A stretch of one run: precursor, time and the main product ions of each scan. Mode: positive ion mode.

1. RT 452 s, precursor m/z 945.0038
mzs = np.array([354.2675,470.1501,545.8734,549.2823,602.8718,643.6273,727.5577,744.1800,756.5495,803.5796,806.5442,808.5688,809.9729,811.1685,848.7255,874.5515,887.5474,945.0093])
intensities = np.array([38,39,33,35,54,36,40,36,40,36,39,35,35,53,40,45,35,100])

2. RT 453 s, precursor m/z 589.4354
mzs = np.array([104.1081,107.0847,138.0566,231.8999,261.1795,313.2069,328.8815,397.2848,408.3729,408.8396,415.7781,426.3264,426.8399,472.7948,496.8150,521.8167,586.3384,589.4331])
intensities = np.array([26,13,14,16,16,14,13,14,15,14,15,22,13,14,20,13,18,100])

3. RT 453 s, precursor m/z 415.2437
mzs = np.array([99.0805,131.0007,192.9729,205.0866,210.9651,295.1985,307.1991,313.2087,314.2163,331.2229,332.2148,337.0303,337.8492,339.2214,343.1876,361.2161,372.2377,413.3181])
intensities = np.array([24,29,27,22,25,100,24,50,27,57,32,24,22,33,25,41,24,27])

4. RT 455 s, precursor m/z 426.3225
mzs = np.array([198.0037,220.9303,252.1377,262.0358,313.7002,316.9940,319.1947,329.9037,339.2517,345.2173,352.8791,361.2123,362.8595,411.3262,417.0533,417.3219,417.8278,426.3219])
intensities = np.array([27,29,31,26,28,28,30,27,27,48,28,28,32,33,29,35,28,100])

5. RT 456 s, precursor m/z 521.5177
mzs = np.array([121.1063,161.1423,173.0175,259.1284,267.1245,323.0857,395.4841,396.7812,409.9429,451.4985,453.0052,480.3544,480.4756,498.4968,499.0043,507.4914,509.2279,516.4976])
intensities = np.array([39,44,39,39,43,51,60,44,37,37,36,40,36,38,46,100,38,44])

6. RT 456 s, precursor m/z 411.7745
mzs = np.array([125.0072,189.0147,267.1701,281.1675,295.2041,301.1550,309.1661,313.2097,319.2014,321.2118,331.2229,341.2326,345.2119,346.2176,353.2696,363.2311,370.8840,388.8962])
intensities = np.array([46,41,40,43,100,54,39,62,74,53,41,52,62,44,38,46,42,38])

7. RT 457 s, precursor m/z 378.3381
mzs = np.array([105.0718,108.9981,112.0296,123.0126,158.9393,173.0123,223.1051,258.8822,274.8974,276.9055,293.1806,294.8989,303.1973,309.1731,311.1905,312.1958,329.1997,330.9318])
intensities = np.array([11,11,13,11,14,11,11,11,16,11,13,21,14,12,100,15,31,11])

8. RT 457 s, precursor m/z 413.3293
mzs = np.array([104.1111,137.0180,154.9490,177.0058,276.1940,293.1727,295.1968,296.0630,296.1967,311.1976,313.2086,314.2125,331.2204,332.2236,332.8672,345.2151,368.8899,413.3283])
intensities = np.array([7,11,7,6,7,8,35,8,14,8,82,11,38,9,9,10,7,100])

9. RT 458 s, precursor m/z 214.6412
mzs = np.array([98.9756,98.9914,112.9905,126.9348,131.0044,140.9596,145.9893,149.0117,156.9659,181.0511,184.9440,188.1105,200.9438,201.9183,203.0624])
intensities = np.array([55,50,80,31,100,36,35,85,36,34,57,37,54,35,44])

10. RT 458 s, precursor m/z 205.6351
mzs = np.array([98.9754,102.9670,109.0979,112.9908,113.1002,113.9951,124.0056,125.9859,129.0016,131.0026,132.0040,149.0119,160.9226,162.1291,167.0233,171.0371,172.0242,180.9734])
intensities = np.array([23,10,11,11,13,10,11,11,12,100,14,33,9,13,10,10,10,12])

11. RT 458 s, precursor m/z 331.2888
mzs = np.array([95.0852,109.1018,112.9922,123.1173,135.1218,137.1391,143.0181,150.0157,167.0387,171.9668,177.0804,295.1977,296.2068,311.1935,313.2049,314.2070,321.1854,329.2064])
intensities = np.array([95,100,28,94,28,28,28,25,29,25,26,77,25,27,67,28,24,24])

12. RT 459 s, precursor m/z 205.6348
mzs = np.array([86.9765,92.0581,93.0691,98.9753,100.9898,112.9927,116.9859,131.0027,132.0087,133.0358,135.0017,146.0134,149.0139,164.0607,167.0239,171.0546,182.9870,184.9521])
intensities = np.array([15,14,17,33,17,32,13,100,26,15,17,17,91,15,33,16,16,16])

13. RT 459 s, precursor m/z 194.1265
mzs = np.array([93.0211,95.0843,100.9903,104.9984,107.0847,112.9934,113.9738,116.9678,117.0720,131.0034,144.0935,145.0267,149.0125,149.0325,160.9377,163.0985,167.0259,189.0479])
intensities = np.array([43,55,48,46,42,52,53,56,51,100,60,50,90,68,56,54,65,50])

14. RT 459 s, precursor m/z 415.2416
mzs = np.array([107.0111,155.0309,177.0176,240.1117,295.1971,296.2010,298.2253,299.1977,313.2092,314.2115,321.2055,331.2202,332.2242,335.2297,336.2247,349.2238,367.1970,413.3301])
intensities = np.array([6,5,5,6,75,26,5,8,100,14,6,62,18,5,5,9,13,71])

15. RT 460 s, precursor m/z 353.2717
mzs = np.array([99.9799,109.1020,112.9954,131.0054,170.0929,184.0748,192.9618,218.9333,232.9376,295.1973,297.2181,313.2076,314.2078,318.1964,329.1992,331.2208,332.2264,333.2231])
intensities = np.array([52,55,61,98,55,51,64,60,57,100,55,78,57,58,55,89,52,69])

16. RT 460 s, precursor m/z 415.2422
mzs = np.array([107.9638,112.9938,123.0148,133.0037,136.9341,213.1005,295.1975,296.2048,302.1586,313.2095,314.2059,331.2199,335.2206,361.2085,367.1991,368.2045,413.2894,413.3287])
intensities = np.array([9,11,8,8,13,8,45,13,8,100,16,54,10,8,58,33,21,38])

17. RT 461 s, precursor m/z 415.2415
mzs = np.array([125.0205,136.9332,174.9522,183.0381,295.1989,313.2087,318.8854,327.1730,327.2173,331.2231,332.2272,337.2277,343.1964,343.4139,345.2493,367.1961,383.1951,413.3276])
intensities = np.array([17,28,19,21,69,100,17,18,24,60,30,19,24,17,17,20,18,40])

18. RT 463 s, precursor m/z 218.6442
mzs = np.array([90.9767,95.0863,98.9775,120.0965,131.0043,133.0335,134.9409,135.1167,149.0160,150.0620,152.9796,157.9648,165.9243,174.9364,196.9689,199.1114,212.9150,217.1100])
intensities = np.array([27,23,54,16,100,22,34,39,29,34,24,36,42,35,30,35,35,52])

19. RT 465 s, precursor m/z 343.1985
mzs = np.array([95.0901,105.0036,110.9758,121.0975,129.0716,133.0358,137.0296,147.0552,165.0222,183.0346,191.0370,193.0890,205.0512,223.0617,225.0474,247.1350,263.0984,343.1980])
intensities = np.array([7,9,16,11,10,9,8,8,8,9,8,9,9,11,10,8,11,100])

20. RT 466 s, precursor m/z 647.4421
mzs = np.array([96.0922,166.0961,224.1050,226.9532,327.2018,327.2702,343.1985,344.2039,344.3292,345.2057,347.1935,361.2109,362.2171,363.6685,365.1948,368.3009,379.2859,644.0312])
intensities = np.array([2,3,2,5,2,2,100,21,3,5,2,19,3,3,3,3,3,2])

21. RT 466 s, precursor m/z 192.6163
mzs = np.array([97.9694,107.0847,117.0711,119.0888,123.0346,125.0784,128.9885,132.9992,134.0040,134.9386,137.0264,137.0541,139.0070,152.0113,153.0220,154.0251,171.0342,185.0522])
intensities = np.array([51,46,40,35,39,41,36,40,40,37,44,36,90,59,85,65,100,48])

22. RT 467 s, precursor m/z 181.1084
mzs = np.array([91.0545,107.0888,109.0688,118.9412,124.9916,125.0940,134.9433,135.0149,152.9624,154.0300,156.0596,164.8774,171.0129])
intensities = np.array([51,18,36,36,52,51,100,38,47,12,50,41,16])

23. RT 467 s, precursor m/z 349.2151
mzs = np.array([110.9747,131.0007,166.0371,167.0027,200.9494,204.9356,215.0869,227.0672,227.0882,249.0785,249.1162,275.8766,297.1736,321.2130,323.2216,339.2271,343.2000,344.1923])
intensities = np.array([22,20,23,23,20,20,22,27,19,19,20,19,19,46,20,100,20,20])

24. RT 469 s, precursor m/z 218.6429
mzs = np.array([93.0737,95.0868,111.1131,112.9913,123.1163,131.0022,132.0048,136.1179,147.1217,149.0121,161.1044,163.1468,165.0155,169.1080,191.0782,200.0026,213.0777,217.1026])
intensities = np.array([41,36,32,59,28,100,54,34,32,60,41,33,26,30,37,28,28,27])

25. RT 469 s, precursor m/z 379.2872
mzs = np.array([133.1070,143.0038,149.0130,179.0669,184.9792,227.1032,269.1483,273.1431,296.8957,319.1978,320.2023,321.1854,321.2239,337.2057,338.2071,339.2178,341.2431,363.2311])
intensities = np.array([17,19,17,14,14,15,19,17,17,60,22,17,17,100,32,22,14,15])

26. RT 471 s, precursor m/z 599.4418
mzs = np.array([107.9886,271.1633,319.1556,319.1981,319.3192,319.3583,320.1590,320.2026,321.2024,321.2389,337.2081,338.2139,339.2379,341.2031,348.1991,357.2442,413.2093,426.3343])
intensities = np.array([3,4,4,43,3,6,4,16,6,5,100,17,4,6,4,6,4,4])

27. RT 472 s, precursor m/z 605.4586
mzs = np.array([97.1035,158.9669,165.0896,167.1854,262.9192,320.1910,321.6956,323.2180,325.2173,326.2137,334.2157,337.2021,416.1880,416.2408,438.8596,450.7841,453.2891,474.1806])
intensities = np.array([24,22,19,19,24,19,20,21,100,24,23,18,20,23,20,19,19,25])

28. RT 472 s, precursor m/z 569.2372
mzs = np.array([226.9532,321.2079,321.2318,325.2163,325.6628,365.2442,398.7897,417.3257,417.8218,426.8331,427.8232,460.8156,470.7890,478.3326,481.1529,525.3415,567.1922,569.2357])
intensities = np.array([9,13,10,13,10,11,10,10,11,13,11,12,12,10,9,19,10,100])

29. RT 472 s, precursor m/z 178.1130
mzs = np.array([101.9507,105.1228,123.0942,126.9550,133.1033,134.9433,135.0889,138.0052,140.9502,149.1078,158.9756,160.9908])
intensities = np.array([42,5,28,47,54,100,27,46,77,32,39,34])

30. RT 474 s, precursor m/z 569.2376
mzs = np.array([158.9678,220.9403,226.9585,308.7009,321.7063,373.8598,375.2310,376.2340,410.8702,426.3179,430.8954,458.8525,494.8430,502.2594,503.3304,522.7991,567.3960,569.2387])
intensities = np.array([5,7,7,6,5,5,5,5,5,5,5,5,5,5,5,6,7,100])

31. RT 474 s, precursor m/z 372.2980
mzs = np.array([95.0859,112.1181,115.0600,116.0527,121.0143,135.0797,145.0363,233.0469,247.9585,249.2587,268.3037,269.3051,281.2309,283.2704,293.3128,302.8717,326.2901,327.2990])
intensities = np.array([26,12,17,12,12,13,12,13,13,12,100,25,12,15,18,15,19,13])

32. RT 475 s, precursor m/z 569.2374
mzs = np.array([105.1004,117.9622,158.9623,173.0856,300.9214,311.2025,323.2001,346.2188,352.9838,426.3127,426.8235,427.3335,460.8028,465.8105,515.8872,517.7513,525.2319,569.2359])
intensities = np.array([7,6,6,6,7,6,6,6,5,8,6,5,6,5,7,6,6,100])

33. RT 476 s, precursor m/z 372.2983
mzs = np.array([97.0094,104.9984,109.1000,116.0555,192.9563,199.1563,207.0894,224.9250,268.3055,268.9525,269.3065,283.2537,290.2804,297.9975,301.6952,313.2069,326.2932,328.3872])
intensities = np.array([28,24,23,30,22,21,19,22,100,26,44,21,19,23,28,22,35,22])

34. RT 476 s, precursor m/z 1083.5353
mzs = np.array([398.7817,553.2598,553.3378,554.2631,555.2673,607.5573,622.7800,691.3293,695.1388,732.2462,758.0556,820.7588,901.5842,907.7006,943.5742,992.6752,1027.5828,1041.5695])
intensities = np.array([10,100,11,31,12,16,10,10,12,9,9,10,13,14,10,15,11,13])

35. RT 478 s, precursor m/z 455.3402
mzs = np.array([95.0824,136.9318,162.9539,188.9385,211.9665,216.9208,241.9784,270.1254,283.1231,283.3240,295.1904,306.2336,331.2182,371.8730,451.1603,453.1959,453.3145,455.3436])
intensities = np.array([23,43,17,24,17,18,18,23,19,22,22,19,25,19,17,17,17,100])

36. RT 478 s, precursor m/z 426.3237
mzs = np.array([90.9786,180.9707,182.0486,235.1266,236.1439,241.0316,297.2319,301.1804,321.2146,323.2216,339.2235,343.2069,366.8472,397.3047,416.8217,417.3232,419.3161,426.3280])
intensities = np.array([39,39,35,33,35,32,35,32,63,36,79,62,33,37,43,100,33,90])

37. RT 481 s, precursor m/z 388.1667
mzs = np.array([112.0844,133.1001,147.1190,148.1199,149.0304,161.1359,187.0393,189.1638,190.1797,239.0921,306.8922,319.1989,333.1686,345.2089,356.7440,365.1460,366.1576,377.6636])
intensities = np.array([17,21,100,16,17,35,18,17,16,16,17,15,19,16,20,46,15,21])

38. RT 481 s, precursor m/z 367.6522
mzs = np.array([147.1199,148.1188,161.1322,184.0735,235.1388,252.9094,281.1841,285.1896,300.8972,309.2256,323.1894,327.1946,327.2307,329.9001,330.9275,337.9078,356.1053,363.2281])
intensities = np.array([100,23,22,28,24,25,30,27,22,21,30,22,22,20,20,22,28,45])

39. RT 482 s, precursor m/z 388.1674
mzs = np.array([109.1062,133.1093,147.1187,148.1220,149.0268,158.9343,159.0447,184.0735,238.8829,295.1985,299.2011,319.2060,325.0669,339.2041,345.2137,346.2196,356.2067,363.2262])
intensities = np.array([14,14,46,16,14,17,19,13,13,22,15,17,13,14,100,14,16,27])

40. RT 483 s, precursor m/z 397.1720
mzs = np.array([147.1164,189.1666,240.0361,313.2141,315.9001,321.2025,321.6599,322.2384,331.2256,338.2188,339.2259,356.1407,361.1216,365.1498,367.2094,374.1754,378.2711,379.4138])
intensities = np.array([93,30,35,69,33,47,42,36,30,31,100,61,36,79,32,33,34,39])

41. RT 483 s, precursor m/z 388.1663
mzs = np.array([95.0863,97.1035,101.0614,136.1226,147.1197,161.1347,173.1144,295.1505,313.2116,313.2809,319.1911,321.1996,332.2285,345.2156,346.8709,356.0640,363.2224,365.1415])
intensities = np.array([26,27,25,33,60,27,27,32,25,35,43,25,36,100,25,29,75,25])

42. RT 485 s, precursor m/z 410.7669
mzs = np.array([97.1035,107.0785,133.1024,181.0270,293.1969,295.1970,321.2059,321.2318,337.2132,343.1980,344.2089,345.2177,351.2361,352.8641,357.2254,362.2162,369.1646,408.2242])
intensities = np.array([18,22,19,19,20,27,25,20,22,100,42,26,24,29,22,32,21,20])

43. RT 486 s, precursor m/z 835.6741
mzs = np.array([146.9855,184.0768,185.0766,226.9572,288.9257,410.2411,526.3271,575.3690,577.5862,650.5731,702.7363,711.5213,769.6041,773.5107,776.6013,794.0456,833.6735,835.6830])
intensities = np.array([47,72,35,41,35,35,37,44,42,49,41,36,42,54,100,43,42,88])

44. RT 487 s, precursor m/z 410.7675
mzs = np.array([163.0184,236.9367,238.0776,283.1566,313.2086,317.2017,321.2136,334.8636,339.2308,341.2579,343.1967,344.2002,345.2122,361.2057,365.2290,369.2139,371.1979,372.8715])
intensities = np.array([31,27,25,27,39,25,41,43,29,27,100,62,48,49,28,53,25,26])

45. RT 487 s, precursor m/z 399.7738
mzs = np.array([163.0299,184.0735,188.9357,264.2860,295.1915,313.2093,314.2177,317.0720,317.9160,321.2114,327.2306,331.2225,339.2232,340.2271,340.8849,345.2346,354.8820,357.2479])
intensities = np.array([18,30,20,24,24,48,25,18,18,100,20,30,79,19,18,21,22,18])

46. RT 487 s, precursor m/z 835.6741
mzs = np.array([146.9806,184.0750,208.0049,245.2302,262.2516,410.3218,426.3344,491.4635,537.6973,764.5863,765.5756,776.5598,776.5973,777.6058,828.4740,832.5729,833.5919,835.6677])
intensities = np.array([27,100,34,26,33,27,26,34,32,28,26,30,74,26,32,26,34,73])

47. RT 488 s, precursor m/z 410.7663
mzs = np.array([125.0072,163.0172,251.1401,279.2320,283.1521,295.1924,325.2068,337.2042,339.2235,343.1987,344.2007,345.2072,352.8679,361.2057,362.8671,369.8724,378.3795,388.8937])
intensities = np.array([27,41,22,25,23,22,23,24,36,100,57,34,23,57,36,23,25,28])

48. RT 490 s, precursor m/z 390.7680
mzs = np.array([149.0243,167.0336,238.8952,256.9704,266.9132,280.1539,290.1685,294.9067,311.1569,311.1990,319.1950,320.2053,321.2460,331.2176,337.2149,338.2151,340.2275,357.2103])
intensities = np.array([40,40,38,38,42,38,42,44,57,46,42,40,41,100,64,38,38,46])

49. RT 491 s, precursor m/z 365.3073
mzs = np.array([136.9365,152.9476,156.1416,172.1208,193.0503,195.0380,236.2540,271.1371,285.1628,295.1460,295.1992,300.8455,301.8958,313.2065,313.2294,331.2234,333.2558,339.1638])
intensities = np.array([42,54,43,43,52,45,43,51,59,41,84,39,46,88,50,100,42,47])

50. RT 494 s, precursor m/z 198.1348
mzs = np.array([114.0907,132.9555,137.0320,138.9533,140.9644,147.1217,156.0919,156.9623,157.9698,158.9753,174.9789,176.9800,185.0929,192.9895])
intensities = np.array([42,43,32,80,70,48,32,100,6,32,61,37,8,47])

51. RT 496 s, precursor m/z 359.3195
mzs = np.array([95.0875,97.1074,109.1032,112.9901,121.1041,137.1327,149.0616,149.1370,155.1435,155.1832,167.1391,212.9208,229.2165,297.1632,321.2039,339.2141,341.3039,342.2391])
intensities = np.array([80,28,100,26,23,23,21,22,25,21,23,23,29,23,35,42,44,26])

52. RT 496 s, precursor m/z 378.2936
mzs = np.array([95.0882,112.0281,121.0340,131.0055,134.9964,149.0125,208.1418,217.1530,223.0509,245.1622,269.0014,312.9217,323.2348,324.2311,341.2433,359.2570,376.2996,378.2902])
intensities = np.array([14,100,22,25,9,14,16,10,44,58,10,10,12,9,30,21,10,15])

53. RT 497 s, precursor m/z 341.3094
mzs = np.array([95.0824,98.9795,121.0318,131.0053,134.9987,149.0203,153.0092,223.1021,229.1141,231.0582,241.1154,259.1176,321.2119,322.2168,323.2309,324.2375,339.2234,339.4167])
intensities = np.array([33,30,27,48,26,28,30,23,32,30,25,23,100,23,23,30,45,25])

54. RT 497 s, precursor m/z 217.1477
mzs = np.array([104.0218,112.9901,128.9925,131.0056,147.0783,149.0106,173.9312,174.9654,199.0609,200.0674,215.1219])
intensities = np.array([21,25,21,100,20,21,32,27,17,20,24])

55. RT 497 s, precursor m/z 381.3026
mzs = np.array([131.0019,178.9870,192.9646,219.0776,231.0582,237.1175,269.1451,295.2007,314.2045,321.2166,323.2304,339.2248,341.2417,342.2548,357.2372,359.2508,360.2598,362.2343])
intensities = np.array([29,30,28,27,26,31,49,27,25,47,49,51,60,26,100,43,40,26])

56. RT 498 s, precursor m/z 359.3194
mzs = np.array([95.0863,111.0816,111.1175,130.0298,130.9893,136.0715,137.1368,161.0286,163.1418,181.0564,209.0933,227.0942,255.1265,287.2198,321.2144,339.2215,341.2413,357.2287])
intensities = np.array([54,31,25,30,27,31,27,26,28,26,27,24,26,38,100,74,28,26])

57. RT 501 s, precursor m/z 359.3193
mzs = np.array([95.0866,95.1251,97.1025,103.0783,105.0637,109.1028,111.0782,111.1145,123.1193,131.0057,137.1345,163.1482,249.2545,301.1597,323.2325,339.2278,341.2411,342.2443])
intensities = np.array([55,9,9,9,9,100,9,9,31,9,20,9,13,9,22,12,25,23])

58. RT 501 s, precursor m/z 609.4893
mzs = np.array([138.0519,184.0724,184.2031,218.9009,249.1634,311.2131,316.2008,327.2304,345.1569,380.7524,381.3097,387.7785,397.7698,398.7777,523.2907,545.4735,554.3594,607.4017])
intensities = np.array([40,39,40,44,63,47,39,100,42,35,50,42,42,47,36,48,39,52])

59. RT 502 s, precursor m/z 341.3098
mzs = np.array([95.0853,109.1026,111.1162,123.1141,152.9993,167.1365,175.1129,177.1545,180.9868,181.1662,202.0908,209.0846,229.1201,229.1562,241.1089,269.1516,273.9594,285.2938])
intensities = np.array([100,94,36,30,48,27,36,32,27,41,32,58,32,38,32,31,27,33])

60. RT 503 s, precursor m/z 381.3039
mzs = np.array([109.1041,114.0248,119.0150,121.0340,131.0024,134.9993,149.0132,223.0498,227.0476,323.2327,325.2332,327.2279,341.2400,342.2446,345.2304,359.2518,360.2588,361.2662])
intensities = np.array([43,31,27,28,100,28,32,59,29,39,30,30,77,39,31,41,59,32])

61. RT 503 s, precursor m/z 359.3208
mzs = np.array([95.0856,96.0905,97.0986,103.0760,109.1024,110.1063,111.1165,112.1202,121.1011,123.1181,137.1343,141.1676,145.1285,153.1257,179.1947,285.2816,341.2325,341.3111])
intensities = np.array([95,27,16,10,100,15,19,11,19,47,35,10,19,20,12,11,12,16])

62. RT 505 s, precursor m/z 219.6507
mzs = np.array([95.0886,98.9751,100.9934,112.9930,113.9972,123.1207,131.0021,132.0071,149.0132,163.0299,167.0256,177.1307,179.1148,197.0527,201.1413])
intensities = np.array([29,44,29,50,27,26,100,23,78,10,29,19,5,22,15])

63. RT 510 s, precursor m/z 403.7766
mzs = np.array([104.1071,129.9980,183.0731,184.0732,200.9551,260.1288,280.9206,283.3106,285.1862,311.1898,323.9913,335.1841,337.2130,339.2312,343.1967,344.2036,361.1972,389.1199])
intensities = np.array([43,30,23,45,25,35,25,29,30,31,26,24,36,35,100,26,23,24])

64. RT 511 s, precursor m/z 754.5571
mzs = np.array([104.1071,146.9832,184.0746,337.2804,339.2898,364.2670,389.3112,390.3185,549.5248,571.4767,573.4933,611.5425,614.5730,695.4574,697.4872,698.4927,708.5032,752.5507])
intensities = np.array([30,77,100,43,90,45,67,76,64,40,34,37,85,46,45,32,31,41])

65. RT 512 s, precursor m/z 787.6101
mzs = np.array([109.1041,125.0006,184.0756,185.0771,267.2872,339.2917,341.3077,374.1908,598.2532,603.5406,604.5376,605.5590,607.5164,731.5037,732.5143,739.4534,784.5821,787.6035])
intensities = np.array([3,5,100,9,3,3,3,3,3,8,3,8,3,12,3,3,4,5])

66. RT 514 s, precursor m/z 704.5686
mzs = np.array([103.0740,117.0948,156.1914,184.0727,226.9549,275.1895,281.2943,340.2936,364.2522,422.3039,452.3362,463.2068,529.8349,563.5483,565.5629,589.2817,660.3080,661.2940])
intensities = np.array([15,16,15,100,29,20,16,17,20,16,16,16,17,69,16,16,17,16])

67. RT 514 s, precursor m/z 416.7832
mzs = np.array([104.1071,162.9512,199.9717,218.1742,222.0955,274.1703,282.9055,293.1830,300.8970,321.2175,340.2312,343.1963,345.2161,347.1898,355.2383,361.2102,388.2450,414.7155])
intensities = np.array([34,42,32,35,34,39,29,28,30,31,35,100,65,29,36,49,33,34])

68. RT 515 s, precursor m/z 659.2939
mzs = np.array([146.9858,196.0956,204.0988,240.9297,298.9224,387.2104,391.1483,414.2455,444.8628,461.8372,497.8225,507.2448,546.4594,564.7917,592.7992,594.7681,657.3776,659.2883])
intensities = np.array([31,27,22,28,24,22,30,22,24,19,23,18,24,18,24,25,21,100])

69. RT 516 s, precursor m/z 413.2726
mzs = np.array([104.9984,119.0910,125.0000,162.9486,180.9538,186.9168,193.0254,193.0586,198.9598,222.9208,295.2021,311.1850,337.2111,339.2213,339.2811,345.1976,355.2158,361.2105])
intensities = np.array([31,37,34,34,40,37,33,41,32,33,59,31,46,100,32,41,37,57])

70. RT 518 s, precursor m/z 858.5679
mzs = np.array([184.0760,323.1537,420.2703,430.4039,490.3993,672.7282,698.7482,719.7361,729.2120,731.5104,742.1943,765.6912,768.5741,774.6828,790.5848,791.5734,794.6018,856.5880])
intensities = np.array([31,34,30,38,38,30,34,36,45,50,33,39,31,31,100,39,34,87])

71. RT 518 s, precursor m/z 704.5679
mzs = np.array([113.1340,139.1133,155.0047,184.0734,226.9543,294.9393,308.3058,339.2906,340.3083,347.1972,348.1843,489.7781,494.7633,563.5487,564.5496,564.6072,565.5687,686.6122])
intensities = np.array([31,43,34,94,75,30,33,48,36,33,35,33,31,100,61,44,36,32])

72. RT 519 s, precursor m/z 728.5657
mzs = np.array([111.0837,123.1230,155.0122,184.0754,195.1798,264.2375,306.2805,337.2772,338.2771,339.2934,387.1556,392.3025,587.5429,589.5601,590.5593,682.5021,684.5644,726.5529])
intensities = np.array([8,9,7,100,8,7,11,58,26,18,8,19,20,15,8,7,10,10])

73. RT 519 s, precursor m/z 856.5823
mzs = np.array([126.0887,164.0123,170.8854,184.0753,409.1616,413.2700,430.9243,479.3256,635.2281,641.2161,684.7883,770.5561,790.5884,791.5886,804.5390,807.1490,808.6102,856.5781])
intensities = np.array([24,18,22,61,22,22,21,24,19,19,18,18,71,35,21,23,19,100])

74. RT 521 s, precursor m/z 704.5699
mzs = np.array([95.0902,165.0206,184.0768,185.0793,226.9529,281.2809,288.9324,294.9477,296.1555,339.2889,343.1632,506.8236,552.7440,563.5464,564.5463,565.5378,566.5478,636.8795])
intensities = np.array([23,20,100,19,34,18,16,30,17,15,17,15,17,47,34,15,15,21])

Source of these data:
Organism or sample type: Homo sapiens
Instrument: maXis
This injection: method: Bruker maXis qTOF, positive mode, LC-MS/MS; clinical group: cystic fibrosis; material: sputum; extract: ethyl acetate then methanol
Data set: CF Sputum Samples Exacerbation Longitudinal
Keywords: cystic fibrosis, sputum
